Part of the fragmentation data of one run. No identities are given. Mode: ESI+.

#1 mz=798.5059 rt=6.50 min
strong (>30%): 74.0969
medium (5-30%): 225.1478 57.0704 100.0151 198.9136 145.9990 57.9481 132.9674
weak (<5%): 252.0174 247.2080

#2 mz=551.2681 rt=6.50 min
strong (>30%): 551.2675
medium (5-30%): 224.9147 509.2185 74.0969 224.8913

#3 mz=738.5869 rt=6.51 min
strong (>30%): 118.0500 72.0449
medium (5-30%): 62.0607 74.0971
weak (<5%): 95.0857

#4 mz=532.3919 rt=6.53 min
strong (>30%): 74.0969
medium (5-30%): 532.3879 57.0705 458.8694 103.8827
weak (<5%): 142.1782 136.8904

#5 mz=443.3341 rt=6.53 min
strong (>30%): 443.3346
medium (5-30%): 160.0751 177.1026
weak (<5%): 131.0915 119.9789 119.0258 129.1391

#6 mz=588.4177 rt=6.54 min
strong (>30%): 74.0969
medium (5-30%): 57.0705 403.2021 218.0192 347.1401 459.2654

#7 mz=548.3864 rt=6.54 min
strong (>30%): 74.0969
medium (5-30%): 218.0249 57.0704

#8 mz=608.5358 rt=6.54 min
strong (>30%): 297.2165 280.1905 74.0969 535.4454
medium (5-30%): 282.2788 279.2054 195.1377 303.3271 281.2946 299.3049

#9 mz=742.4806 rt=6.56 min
strong (>30%): 74.0969 179.1065
medium (5-30%): 57.0705 361.1559 417.2188 473.2834 151.1115
weak (<5%): 305.0926

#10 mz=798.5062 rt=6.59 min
strong (>30%): 74.0969
medium (5-30%): 211.1338 57.0705 473.2780 361.1543 417.2162 193.1214 235.1320

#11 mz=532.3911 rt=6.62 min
strong (>30%): 74.0970
medium (5-30%): 224.9074 57.0704 532.3832 324.7786 125.9829 87.9159 430.7783

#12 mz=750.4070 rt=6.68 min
strong (>30%): 709.3791
medium (5-30%): 693.3471 216.9229 306.2781 74.0971
weak (<5%): 226.9520

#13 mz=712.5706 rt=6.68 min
strong (>30%): 118.0499 72.0450
medium (5-30%): 74.0969 62.0606 224.9075 224.8860 57.0706 337.8395 236.1474
weak (<5%): 81.0705

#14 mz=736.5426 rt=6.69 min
strong (>30%): 74.0969
medium (5-30%): 57.0706 219.0306 219.0041 439.2013 495.2646
weak (<5%): 551.3281

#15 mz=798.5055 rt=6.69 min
strong (>30%): 74.0969
medium (5-30%): 57.0705 235.1322 361.1548 417.2176 217.1217 224.9037 305.0928
weak (<5%): 207.1377 199.1117

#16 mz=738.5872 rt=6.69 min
strong (>30%): 118.0499 72.0449
medium (5-30%): 74.0970 219.1785 62.0606 236.1485
weak (<5%): 500.3940

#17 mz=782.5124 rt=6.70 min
strong (>30%): 74.0969 237.1481
medium (5-30%): 104.1072 57.0705 219.1377 179.1061 177.1273 167.1064 105.1108
weak (<5%): 132.1018

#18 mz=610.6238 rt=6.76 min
strong (>30%): 282.2786 74.0970 281.2946
medium (5-30%): 299.3050 310.3087 224.9098 254.2463 91.0578 537.5308
weak (<5%): 57.0704

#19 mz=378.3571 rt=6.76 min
strong (>30%): 74.0969
medium (5-30%): 184.8891 57.0705 303.3386
weak (<5%): 201.8466

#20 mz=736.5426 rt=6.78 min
strong (>30%): 74.0970
medium (5-30%): 57.0705 495.2636 439.2011 383.1400 551.3267
weak (<5%): 303.3203

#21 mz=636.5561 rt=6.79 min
strong (>30%): 74.0969 217.9039
medium (5-30%): 57.0705 209.1171 237.1120 545.4540 265.1782 517.4589 303.3306
weak (<5%): 219.1732

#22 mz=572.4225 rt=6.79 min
strong (>30%): 74.0969
medium (5-30%): 443.2702 57.0705 387.2087 331.1453 499.3329

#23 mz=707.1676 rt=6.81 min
strong (>30%): 707.1689
medium (5-30%): 74.0967 303.3187 133.0647 648.2521 190.7907 91.0808
weak (<5%): 59.9129

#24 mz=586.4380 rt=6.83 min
strong (>30%): 74.0969 457.2860
medium (5-30%): 401.2227 513.3470 345.1589 57.0704 303.3272

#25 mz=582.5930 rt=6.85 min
strong (>30%): 254.2474 282.2784 74.0970
medium (5-30%): 253.2635 271.2733 299.3043 281.2949 509.4975 505.9856 57.0704

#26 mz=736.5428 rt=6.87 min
strong (>30%): 74.0970
medium (5-30%): 57.0705 439.2011 495.2631 219.8727 219.8456 551.3245
weak (<5%): 383.1393 607.3921

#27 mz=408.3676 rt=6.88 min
strong (>30%): 74.0969
medium (5-30%): 303.3321 89.0600 299.8401 277.0481 293.9605
weak (<5%): 130.9929 136.8420

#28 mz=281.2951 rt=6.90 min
strong (>30%): 281.2948 217.6581
medium (5-30%): 266.9992 217.6840
weak (<5%): 145.5966 61.2880 84.6877 52.5027 96.5304 171.6180

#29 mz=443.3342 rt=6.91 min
strong (>30%): 443.3346 217.7507
medium (5-30%): 217.7775 303.3198 320.9742
weak (<5%): 362.3210 83.0523 243.9573 114.9934

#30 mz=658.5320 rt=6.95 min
strong (>30%): 74.0969 473.3172
medium (5-30%): 417.2547 529.3780 57.0704 361.1936 303.3233 585.4402 89.0600 473.2467

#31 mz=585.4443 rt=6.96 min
strong (>30%): 473.3171 417.2563 361.1924
medium (5-30%): 57.0706 529.3846 224.8911 89.0604 224.9131 74.0969 453.0566

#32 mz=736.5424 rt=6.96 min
strong (>30%): 74.0970
medium (5-30%): 57.0705 495.2669 219.8656 439.2059 551.3257 383.1403
weak (<5%): 607.3881

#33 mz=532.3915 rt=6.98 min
strong (>30%): 74.0969
medium (5-30%): 57.0705
weak (<5%): 303.3303

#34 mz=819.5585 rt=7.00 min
strong (>30%): 819.5580 537.3027
medium (5-30%): 509.3085 303.3342 91.0591 393.3956 74.0968 254.7378 240.1862

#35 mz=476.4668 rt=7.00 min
strong (>30%): 74.0970 218.8572
medium (5-30%): 57.0705 55.0660

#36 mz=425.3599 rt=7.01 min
strong (>30%): 425.3598
medium (5-30%): 303.3186
weak (<5%): 74.0965 215.1891 89.0604

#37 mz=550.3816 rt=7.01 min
strong (>30%): 74.0969
medium (5-30%): 57.0705
weak (<5%): 303.3250

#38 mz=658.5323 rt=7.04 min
strong (>30%): 74.0969 473.3170 417.2548
medium (5-30%): 529.3809 57.0705 361.1934 585.4403
weak (<5%): 303.3134 89.0601

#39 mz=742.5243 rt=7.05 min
strong (>30%): 74.0970 133.0648
medium (5-30%): 57.0705

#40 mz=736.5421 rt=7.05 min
strong (>30%): 74.0969
medium (5-30%): 57.0705 439.2031 495.2651 219.0327 219.0054 551.3276 383.1386 327.0777
weak (<5%): 607.3917

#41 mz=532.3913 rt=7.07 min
strong (>30%): 74.0969
medium (5-30%): 57.0706 532.3915

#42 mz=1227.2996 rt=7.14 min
strong (>30%): 1227.2983 217.9457
medium (5-30%): 217.9182 303.3453 303.3081
weak (<5%): 253.2943

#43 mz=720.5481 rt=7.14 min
strong (>30%): 535.3324 74.0969 591.3958 479.2704
medium (5-30%): 57.0704 423.2060 224.8990 647.4550 513.0286 385.2275

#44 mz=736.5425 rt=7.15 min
strong (>30%): 74.0970
medium (5-30%): 495.2654 57.0705 439.2018 551.3278 383.1397 327.0777 219.0038 219.0305
weak (<5%): 607.3861

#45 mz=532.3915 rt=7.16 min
strong (>30%): 74.0970
medium (5-30%): 57.0706 532.3882

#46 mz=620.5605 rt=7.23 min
strong (>30%): 74.0970
medium (5-30%): 224.9035 57.0706
weak (<5%): 386.3431

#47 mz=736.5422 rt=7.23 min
strong (>30%): 74.0969
medium (5-30%): 57.0704 495.2649 383.1406 551.3276 439.2007 327.0768

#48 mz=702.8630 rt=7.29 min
strong (>30%): 226.9514 90.9770 158.9642
medium (5-30%): 226.9261 303.3356 246.9799

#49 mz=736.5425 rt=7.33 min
strong (>30%): 74.0969
medium (5-30%): 57.0705 495.2640 439.2064 551.3252
weak (<5%): 383.1391 607.3865 224.8846 327.0759

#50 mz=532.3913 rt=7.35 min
strong (>30%): 74.0969
medium (5-30%): 57.0705 143.0163 532.3863 55.0185
weak (<5%): 224.9119

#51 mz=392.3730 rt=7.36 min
strong (>30%): 74.0969 217.8323
medium (5-30%): 303.3348 217.8064 129.9875 57.0705 80.9483
weak (<5%): 89.0402

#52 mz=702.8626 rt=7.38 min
strong (>30%): 226.9510 90.9770 158.9640 217.9662
medium (5-30%): 217.9935 303.3297 66.0770 388.1407
weak (<5%): 319.1427 108.1029

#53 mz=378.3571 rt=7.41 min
strong (>30%): 74.0969
medium (5-30%): 224.8949 57.0704 133.1363 169.8246 77.9863 185.7868

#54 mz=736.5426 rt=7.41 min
strong (>30%): 74.0969
medium (5-30%): 218.0008 57.0705 495.2642 218.0281 439.1996
weak (<5%): 551.3281

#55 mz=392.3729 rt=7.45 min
strong (>30%): 74.0969
medium (5-30%): 220.0318 220.0056 57.0705 303.3245
weak (<5%): 131.0501 176.1945

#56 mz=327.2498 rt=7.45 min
strong (>30%): 327.2498
medium (5-30%): 90.9769 213.0108 303.3209
weak (<5%): 186.7822 267.9904 310.3089

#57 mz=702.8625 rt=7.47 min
strong (>30%): 226.9513 90.9770 158.9640 218.1115
medium (5-30%): 218.1382 303.3206
weak (<5%): 303.2344 232.8259 617.8137 254.7762

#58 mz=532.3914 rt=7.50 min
strong (>30%): 74.0969 143.0164
medium (5-30%): 55.0185 57.0705 105.0008 303.3087 89.0058 115.0213 73.0288 532.3900

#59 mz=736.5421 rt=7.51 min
strong (>30%): 74.0969
medium (5-30%): 57.0705 495.2650 439.2007
weak (<5%): 303.3174

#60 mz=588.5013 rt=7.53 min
strong (>30%): 74.0969
medium (5-30%): 219.1889 57.0705

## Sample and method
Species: Bacillus subtilis
Acquired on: Q Exactive HF
Preparation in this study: Bacterial cultures with pooled xenobiotics sampled at several time points; LC-MS/MS on a Q Exactive HF.
Method: Q Exactive HF
Time: time point 0
Data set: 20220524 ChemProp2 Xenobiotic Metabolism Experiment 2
